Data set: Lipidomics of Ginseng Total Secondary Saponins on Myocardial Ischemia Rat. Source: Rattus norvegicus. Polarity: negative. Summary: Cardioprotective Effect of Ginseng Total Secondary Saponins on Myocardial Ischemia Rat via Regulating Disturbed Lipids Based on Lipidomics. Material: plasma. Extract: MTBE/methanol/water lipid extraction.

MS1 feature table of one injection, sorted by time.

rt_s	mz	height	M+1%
499	719.312	3.7e3	-
499	567.367	3.1e3	-
499	846.534	2.1e3	-
499	566.105	1.3e3	89
499	566.061	9.9e2	-
499	566.767	7.0e2	-
500	618.309	4.3e3	-
500	1075.697	4.3e3	-
500	567.305	1.8e3	-
500	634.308	1.7e3	-
500	566.095	1.2e3	-
500	566.053	1.1e3	-
501	999.644	2.6e3	-
501	585.344	2.3e3	-
503	742.500	3.3e3	-
503	600.390	2.8e3	-
503	584.311	1.3e3	-
503	566.118	9.8e2	-
504	543.343	3.5e3	-
504	1045.688	2.6e3	-
505	478.295	7.1e3	-
505	592.324	6.9e3	-
505	860.550	6.1e3	49
506	599.321	1.1e4	-
507	684.350	3.1e3	-
510	949.673	3.4e3	-
512	684.305	6.1e3	-
513	571.337	1.2e4	30
513	1063.698	5.8e3	56
513	690.322	3.5e3	-
513	950.677	1.7e3	-
515	660.350	8.1e3	-
519	667.308	8.7e3	-
519	569.358	5.3e3	-
519	682.326	2.5e3	-
520	550.353	9.7e3	-
530	791.491	4.4e3	-
530	600.390	2.7e3	-
530	828.555	2.4e3	-
531	607.374	5.5e3	-
